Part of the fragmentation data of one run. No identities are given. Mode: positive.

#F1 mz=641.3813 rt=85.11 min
195.047 75
283.224 31
565.515 24
583.323 29
584.223 17
585.348 35
622.888 58
623.572 100
624.519 91
632.492 17

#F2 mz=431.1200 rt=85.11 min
98.985 100
208.955 31
210.952 17
316.927 7
320.921 5
361.029 5

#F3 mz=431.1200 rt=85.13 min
208.975 12
210.968 7
237.090 41
318.937 47
320.944 100
343.037 14
375.226 7
412.460 6
413.183 15
414.242 6

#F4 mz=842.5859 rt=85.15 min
183.960 22
292.188 21
365.300 27
648.800 20
706.404 20
731.081 28
807.884 32
824.156 100
825.007 68
833.261 34

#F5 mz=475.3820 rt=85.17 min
155.121 42
239.077 58
289.181 58
303.012 39
307.265 66
317.119 43
335.304 60
363.307 50
457.422 100
458.398 85

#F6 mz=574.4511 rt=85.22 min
128.034 100
292.797 26
399.309 16
434.170 28
447.467 28
461.278 15
514.522 34
538.211 19
556.387 71
557.505 32

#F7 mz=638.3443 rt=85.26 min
393.089 9
394.093 7
525.185 7
526.187 26
581.246 14
582.250 100

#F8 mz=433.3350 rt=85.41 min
85.076 53
127.145 62
141.051 63
148.993 20
275.164 100
289.141 83
293.187 24
307.183 24
320.914 56
322.930 41

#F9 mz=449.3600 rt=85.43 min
141.114 77
142.181 66
143.114 15
289.165 31
290.182 66
291.284 100
308.181 25
309.265 48
393.180 14
431.362 28

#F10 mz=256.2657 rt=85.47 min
137.099 11
144.076 12
180.028 38
196.141 11
196.977 9
214.170 17
224.170 13
228.227 40
238.167 100
239.187 51

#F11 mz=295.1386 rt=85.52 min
123.154 10
181.106 9
207.177 9
235.127 28
237.114 10
239.211 10
253.195 22
263.316 19
277.194 100
278.253 21

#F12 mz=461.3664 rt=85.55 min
85.053 35
99.047 44
141.050 63
155.070 38
289.102 100
303.064 91
307.113 29
321.231 30
443.443 9
461.366 12

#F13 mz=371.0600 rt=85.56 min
116.969 13
195.038 100
268.952 8
310.999 11
329.010 14
353.047 5
371.057 8

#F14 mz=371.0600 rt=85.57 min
129.030 5
147.081 4
195.012 22
241.242 4
259.146 13
294.974 11
310.999 9
329.015 100
353.121 17
355.090 12

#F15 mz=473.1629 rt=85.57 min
116.969 18
146.162 6
151.120 5
195.037 100
237.085 37
251.813 5
403.461 6
454.298 7

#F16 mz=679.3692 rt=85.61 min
177.179 15
239.239 15
402.341 14
531.438 21
567.388 14
604.357 16
618.621 11
644.385 13
661.454 95
662.526 100

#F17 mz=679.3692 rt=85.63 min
289.016 9
338.270 8
491.397 18
509.444 8
619.546 7
621.456 12
634.865 10
661.550 50
662.486 100
670.631 8

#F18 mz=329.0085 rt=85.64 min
98.985 100
116.969 16
174.993 14
176.990 7
195.037 92
268.265 28
268.952 15
310.999 5

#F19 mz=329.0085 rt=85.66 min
177.053 7
195.085 12
251.061 56
253.005 100
255.286 6
268.257 39
269.186 5
310.204 6
311.056 54

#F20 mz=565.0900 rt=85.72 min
241.073 8
271.232 11
281.341 8
327.340 6
335.233 21
371.070 87
453.178 9
509.230 100
547.578 20
548.380 8

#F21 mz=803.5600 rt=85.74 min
219.205 100
220.176 89
455.427 10
609.365 10
709.321 19
730.669 14
745.268 16
767.918 17
785.481 49
786.515 64

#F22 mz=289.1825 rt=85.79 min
106.087 12
116.910 18
125.002 13
144.941 14
162.975 13
172.973 100
173.974 13
174.916 100
190.983 17
229.036 25

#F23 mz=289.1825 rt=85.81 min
97.083 7
165.113 12
173.135 17
222.032 9
229.007 64
230.082 32
233.198 7
243.299 9
271.187 100
272.130 13

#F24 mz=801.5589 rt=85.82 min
184.075 42
219.176 100
260.855 6
376.455 6
391.382 6
431.073 12
690.514 6
713.766 6
740.104 6
761.327 6

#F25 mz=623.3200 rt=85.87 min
117.011 12
272.210 6
361.097 6
417.161 12
429.067 9
433.158 8
434.160 15
435.164 9
511.196 9
623.321 100

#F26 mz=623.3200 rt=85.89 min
272.167 7
335.159 11
337.237 10
361.173 11
417.135 67
429.095 7
510.065 20
511.282 29
566.200 20
567.251 100

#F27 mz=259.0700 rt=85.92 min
114.914 6
116.969 2
156.962 5
175.112 2
194.195 1
199.111 1
217.019 10
241.160 1
243.235 1
259.067 100

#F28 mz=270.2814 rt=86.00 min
158.141 100
195.110 5
211.208 5
224.192 5
252.234 24
253.258 12

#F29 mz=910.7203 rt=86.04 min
353.957 14
487.152 16
650.481 24
763.068 16
851.056 26
851.991 25
876.097 17
883.817 14
893.289 25
910.720 100

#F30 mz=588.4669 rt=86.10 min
142.118 35
394.168 16
405.313 17
501.351 15
528.384 29
529.313 16
542.762 14
553.405 22
570.443 55
571.458 100

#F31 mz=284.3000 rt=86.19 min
158.114 22
247.186 5
248.171 13
249.257 47
256.221 15
266.244 20
267.232 100
267.849 8

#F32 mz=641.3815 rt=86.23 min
195.018 100
267.219 15
283.330 12
469.383 15
481.263 10
553.406 10
581.404 31
607.442 10
623.274 56
624.523 48

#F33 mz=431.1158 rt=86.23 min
98.985 100
195.040 6
208.954 14
210.952 7
316.927 14
361.030 10
375.177 5
413.078 12

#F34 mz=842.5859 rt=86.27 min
184.190 47
185.110 26
447.861 35
553.926 26
572.598 31
588.627 32
771.587 24
784.616 58
822.129 35
824.708 100

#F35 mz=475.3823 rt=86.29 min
141.117 50
289.190 58
303.068 28
307.311 41
317.330 47
415.332 25
416.984 26
439.317 32
457.460 100
475.386 85

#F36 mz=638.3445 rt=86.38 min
393.089 9
394.093 8
525.184 7
526.187 27
581.246 14
582.251 100

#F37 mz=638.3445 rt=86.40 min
581.281 18
582.274 100
583.332 5
621.351 14

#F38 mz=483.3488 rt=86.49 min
187.120 11
227.166 8
289.124 14
329.136 24
371.338 9
372.181 8
405.268 10
423.452 20
465.380 100
466.314 24

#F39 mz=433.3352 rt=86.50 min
98.985 100
149.024 36
208.955 13
210.952 22
245.000 7

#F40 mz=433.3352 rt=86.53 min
85.107 19
127.048 27
141.055 33
275.074 46
289.168 42
293.075 15
307.238 24
318.995 13
320.916 100
322.925 67

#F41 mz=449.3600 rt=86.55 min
141.182 84
142.160 59
289.186 34
290.177 79
291.212 100
308.159 20
309.188 37
413.411 11
431.341 39
432.266 11

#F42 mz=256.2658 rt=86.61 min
137.124 11
180.035 12
183.131 11
196.143 55
198.234 17
199.202 21
203.226 11
224.248 12
238.123 100
239.253 37

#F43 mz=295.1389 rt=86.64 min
183.020 14
206.991 12
217.130 11
219.240 11
235.182 24
253.065 18
259.181 12
267.312 10
277.219 100
278.144 34

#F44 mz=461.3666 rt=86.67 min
99.068 46
113.035 11
141.098 99
149.055 14
155.141 65
289.153 94
303.165 100
307.262 40
321.168 50
443.502 13

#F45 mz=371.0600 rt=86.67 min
116.969 14
195.038 100
268.952 8
310.999 10
329.010 14
353.047 5
371.057 8

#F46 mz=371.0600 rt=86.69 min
195.000 20
259.204 11
294.958 12
310.949 10
328.985 100
353.041 18
355.068 8

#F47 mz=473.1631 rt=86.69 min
116.969 22
175.789 6
175.802 6
195.038 100
227.170 6
237.084 36
286.108 6
287.174 6
406.674 6
468.544 6

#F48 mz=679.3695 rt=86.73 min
211.087 14
454.415 19
493.489 15
549.506 16
565.427 14
619.566 22
635.521 14
643.442 26
661.643 27
662.559 100

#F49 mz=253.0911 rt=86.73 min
95.086 11
108.927 100
116.969 76
126.938 9
132.964 62
150.957 22
168.985 45
193.004 12
211.032 21
235.110 27

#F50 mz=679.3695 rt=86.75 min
318.218 10
481.768 10
483.244 10
528.585 12
535.955 10
595.647 9
652.939 9
661.529 81
662.572 100
671.182 16

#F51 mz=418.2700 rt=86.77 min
181.920 23
191.189 24
237.017 15
251.090 58
267.263 17
358.343 16
361.117 25
362.140 100
400.314 87
401.275 31

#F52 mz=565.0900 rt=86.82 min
271.276 10
279.113 9
309.259 7
335.188 16
371.014 60
508.463 8
509.184 100
546.673 9
547.542 15
548.426 11

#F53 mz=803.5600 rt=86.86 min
219.205 100
221.239 21
709.278 14
710.294 18
729.383 13
730.580 17
745.349 22
784.987 14
785.913 21
786.719 42

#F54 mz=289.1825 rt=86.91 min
116.910 11
121.029 12
125.001 12
162.974 14
172.973 100
174.916 72
190.984 8
224.966 13
229.036 18
232.996 11

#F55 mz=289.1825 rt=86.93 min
149.109 31
215.171 12
225.002 12
229.144 30
230.033 15
245.169 14
253.275 15
261.280 14
271.153 100
272.238 26

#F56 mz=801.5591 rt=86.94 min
184.075 36
219.176 100
228.161 6
338.922 6
431.070 12
448.256 7
506.897 7
654.402 7
689.505 6
720.641 7

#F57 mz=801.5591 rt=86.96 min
203.146 6
219.118 100
728.594 8
783.685 10
784.536 30

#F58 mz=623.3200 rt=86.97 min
117.011 18
271.208 7
280.121 7
417.163 12
429.067 7
433.157 7
434.161 16
435.162 14
511.195 13
623.321 100

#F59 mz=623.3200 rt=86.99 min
273.313 10
336.248 9
337.242 10
361.098 14
417.205 82
434.278 14
510.275 17
511.193 29
566.358 31
567.344 100

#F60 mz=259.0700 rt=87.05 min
58.920 4
157.000 6
173.182 16
175.123 17
201.225 7
214.195 6
217.035 25
227.256 44
229.095 6
241.191 100

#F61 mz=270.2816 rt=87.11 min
158.098 100
210.250 4
252.178 26
253.118 6

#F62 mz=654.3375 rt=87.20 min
636.346 14
637.377 100

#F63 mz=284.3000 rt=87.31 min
158.090 19
249.231 42
256.314 14
266.163 28
267.254 100
284.299 91

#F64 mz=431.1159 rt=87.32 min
98.985 100
208.955 24
210.951 12
316.927 7
361.027 6

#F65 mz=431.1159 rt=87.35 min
208.908 9
236.968 71
318.938 56
320.937 100
343.050 9
371.060 12
375.161 29
395.292 6
413.338 19
414.404 11

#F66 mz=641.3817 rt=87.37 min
194.936 76
416.108 13
466.544 14
493.272 19
581.221 17
585.203 12
598.220 14
606.477 31
623.504 100
624.416 61

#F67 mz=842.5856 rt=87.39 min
393.117 49
543.861 46
573.699 81
588.540 54
771.964 52
792.390 57
795.723 100
807.771 65
824.455 48
825.271 64

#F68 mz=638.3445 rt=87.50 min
393.089 9
394.092 8
525.182 9
526.187 28
581.246 14
582.250 100

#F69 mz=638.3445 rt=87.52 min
581.258 20
582.272 100
583.118 6
621.419 11

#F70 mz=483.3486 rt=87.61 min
171.171 15
289.172 13
317.207 10
329.257 24
343.242 18
349.260 12
423.340 27
425.172 28
465.485 100
466.427 58

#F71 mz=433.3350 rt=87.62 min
95.086 5
98.985 46
147.117 7
149.024 100
167.979 4
244.999 15
303.002 4
340.905 4
377.092 12

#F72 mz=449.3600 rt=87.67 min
85.086 36
141.084 100
142.122 58
143.175 13
289.157 34
290.154 99
291.149 91
308.114 42
309.251 24
431.348 36

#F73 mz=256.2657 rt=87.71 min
116.115 9
153.105 8
180.065 32
196.221 40
214.221 17
220.136 18
224.123 30
228.196 51
238.233 100
239.233 35

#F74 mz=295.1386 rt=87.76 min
149.081 9
183.154 12
221.280 7
235.086 18
237.176 24
252.898 32
259.320 11
263.331 16
277.289 100
278.203 13

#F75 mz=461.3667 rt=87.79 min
99.061 36
113.051 7
141.090 70
148.991 9
155.102 40
289.078 100
303.162 83
307.243 41
321.219 30
443.433 15

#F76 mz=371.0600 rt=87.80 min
116.969 14
195.038 100
268.952 8
310.999 11
329.010 14
353.046 5
371.057 8

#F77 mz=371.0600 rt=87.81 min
129.087 5
147.046 5
195.015 25
241.146 4
259.084 17
294.947 11
310.930 7
328.928 100
353.133 13
355.067 17

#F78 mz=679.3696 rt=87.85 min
247.290 12
272.180 10
309.257 12
423.273 13
455.202 11
619.655 28
643.648 16
645.589 14
661.629 99
662.468 100

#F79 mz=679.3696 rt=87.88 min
371.162 8
373.084 12
505.494 8
574.254 14
581.302 7
623.348 21
643.601 16
649.806 12
661.463 50
662.473 100

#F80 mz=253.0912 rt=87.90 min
151.051 14
168.990 11
192.943 100
195.089 36
197.135 22
207.146 13
210.965 84
217.138 17
221.185 12
235.134 76

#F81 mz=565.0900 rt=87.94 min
215.141 5
271.188 13
281.272 5
309.360 8
335.234 14
371.130 62
453.192 7
509.264 100
547.493 18
548.415 7

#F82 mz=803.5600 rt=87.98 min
219.176 100
220.191 75
221.232 26
357.123 11
457.397 11
546.717 9
559.282 10
561.553 10
710.252 28
786.397 77

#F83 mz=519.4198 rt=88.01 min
241.286 33
285.269 17
311.303 21
313.299 21
419.424 15
459.240 36
473.439 17
501.476 100
502.418 22
503.374 35

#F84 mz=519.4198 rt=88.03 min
223.204 20
235.277 22
311.274 34
393.365 23
460.288 21
461.401 30
501.461 100
502.729 84
503.423 29
510.933 19

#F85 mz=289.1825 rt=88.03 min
106.087 9
116.910 18
121.029 12
144.942 11
162.974 15
172.973 100
174.916 81
190.985 11
224.968 21
229.036 21

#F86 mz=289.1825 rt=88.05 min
165.112 20
171.127 22
201.209 26
219.210 24
229.050 70
229.938 34
244.256 21
247.108 24
271.261 100
272.295 20

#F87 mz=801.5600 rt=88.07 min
184.075 47
184.799 7
195.034 8
212.820 6
219.176 100
219.834 6
431.071 16
492.870 6
497.747 6
761.366 8

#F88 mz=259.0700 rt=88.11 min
121.048 100
143.123 69
175.150 54
181.138 54
199.172 62
202.235 44
203.147 25
213.171 50
217.011 44
227.165 76

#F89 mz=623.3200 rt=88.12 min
117.011 13
272.211 8
361.099 7
417.162 12
429.068 9
433.157 8
434.160 19
435.164 9
511.194 11
623.321 100

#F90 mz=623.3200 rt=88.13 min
336.272 11
337.196 8
361.127 9
417.188 57
429.166 7
434.234 10
510.261 20
511.222 27
566.315 29
567.306 100

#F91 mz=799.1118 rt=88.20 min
337.413 47
405.310 45
523.486 48
524.524 56
525.538 86
526.514 46
539.441 56
605.183 65
683.611 54
781.742 100

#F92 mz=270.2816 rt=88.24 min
158.109 100
210.162 8
253.214 8

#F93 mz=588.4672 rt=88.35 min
142.171 45
193.104 20
370.414 24
506.060 25
526.621 29
528.396 20
552.581 20
570.626 100
571.570 100
579.863 46

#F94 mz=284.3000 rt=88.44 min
199.234 5
200.214 5
247.297 6
248.290 7
249.275 58
266.314 20
267.299 100

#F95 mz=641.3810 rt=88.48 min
194.983 100
283.222 37
320.203 20
379.326 21
479.436 20
583.458 36
585.337 29
595.745 19
623.789 84
624.472 89

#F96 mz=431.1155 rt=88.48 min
98.985 100
195.038 5
208.955 30
210.951 11
311.294 5
316.927 15
361.030 6
413.079 10

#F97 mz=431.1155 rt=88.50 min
208.886 11
237.022 100
311.303 11
318.879 60
320.872 98
343.117 15
369.199 11
375.144 35
412.983 33
414.137 20

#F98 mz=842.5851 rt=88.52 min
392.981 37
528.599 20
556.721 15
572.409 14
591.117 16
761.208 17
767.845 15
782.438 21
795.617 22
825.068 100

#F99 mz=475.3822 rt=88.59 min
289.231 70
303.259 55
307.012 34
317.285 43
321.253 39
415.476 25
429.397 24
441.496 25
457.414 100
458.454 61

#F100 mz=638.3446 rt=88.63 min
393.089 9
394.093 7
525.185 8
526.187 26
581.245 13
582.250 100

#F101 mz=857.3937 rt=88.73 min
219.161 25
237.102 26
601.469 62
753.700 29
765.661 40
797.635 39
800.950 26
822.242 30
839.534 100
840.519 36

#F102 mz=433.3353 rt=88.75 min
98.985 100
149.024 70
208.955 11
210.952 16
244.999 11
321.028 4
377.093 7

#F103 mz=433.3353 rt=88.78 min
127.101 76
141.102 55
148.954 17
275.099 90
289.176 97
293.207 24
307.225 25
320.940 100
321.995 19
322.921 81

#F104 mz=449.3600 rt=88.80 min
141.066 100
142.148 55
143.142 16
289.137 29
290.163 81
291.142 86
308.258 31
309.294 43
389.039 16
431.479 28

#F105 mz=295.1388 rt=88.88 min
133.085 12
209.167 8
221.268 7
235.182 24
237.056 29
239.214 14
249.207 23
253.082 29
277.138 100
278.148 22

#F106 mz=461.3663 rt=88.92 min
99.126 52
141.055 96
155.187 63
288.339 13
289.247 100
303.112 96
307.232 57
321.204 56
443.348 19
444.371 17

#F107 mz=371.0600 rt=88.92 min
116.969 13
195.038 100
268.952 9
310.999 11
329.010 14
353.047 5
371.057 8

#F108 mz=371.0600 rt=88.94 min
194.995 20
241.090 4
259.156 13
294.970 9
310.971 8
328.975 100
353.055 17
355.087 9

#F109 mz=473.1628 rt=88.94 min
116.969 18
134.034 6
195.038 100
237.085 46
287.246 6
430.264 7

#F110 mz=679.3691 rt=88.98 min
287.240 10
336.338 15
459.321 11
484.482 16
605.472 14
619.220 22
621.550 21
645.626 13
661.617 100
662.600 64

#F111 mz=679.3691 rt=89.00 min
345.235 11
413.443 11
459.436 12
491.492 10
619.542 9
620.519 12
623.351 9
645.496 12
661.425 37
662.574 100

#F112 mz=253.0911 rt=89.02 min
59.083 12
150.947 9
179.134 7
192.973 100
195.083 33
197.182 23
207.141 10
211.045 82
217.138 7
235.199 65

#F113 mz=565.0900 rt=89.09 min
271.262 11
281.246 6
309.315 5
335.202 18
371.048 67
453.191 7
509.232 100
546.700 11
547.603 17
548.375 12

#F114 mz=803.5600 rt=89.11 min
219.170 76
220.108 100
221.133 17
560.420 25
707.163 18
709.401 33
715.123 17
759.576 22
785.384 59
786.498 86

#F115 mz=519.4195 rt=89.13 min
241.257 17
255.183 14
263.281 15
459.383 28
460.147 17
473.522 18
501.507 100
502.351 30
503.208 48
511.364 38

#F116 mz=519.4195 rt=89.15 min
241.281 52
265.276 40
311.306 69
419.445 29
431.468 33
452.391 36
459.450 35
501.549 100
502.687 86
503.418 66

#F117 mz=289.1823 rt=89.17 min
107.132 25
175.189 22
219.274 18
228.177 21
229.107 100
230.092 51
246.119 32
247.174 34
261.315 20
271.149 59

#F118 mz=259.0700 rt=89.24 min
156.987 24
171.072 17
175.208 22
177.216 20
185.118 20
215.228 43
217.165 30
227.266 100
241.201 70
242.201 37

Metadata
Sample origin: Mus musculus
Acquired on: LTQ Orbitrap Velos
Study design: Lipidomics of mouse dendritic cells infected with wild-type West Nile virus (NY strain), compared with mock-inoculated and untreated cells. Cells were sampled over a time course from 0 to 24 hours with two biological replicates per condition.
Preparation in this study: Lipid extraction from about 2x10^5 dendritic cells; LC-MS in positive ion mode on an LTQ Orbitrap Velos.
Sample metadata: method: lipidomics, positive mode, LTQ Orbitrap Velos; treatment: West Nile virus wild type (WNV-NY); time: 8 h; material: dendritic cells
Data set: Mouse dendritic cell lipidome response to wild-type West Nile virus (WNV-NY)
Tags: omics, proteomics, West Nile virus
MassIVE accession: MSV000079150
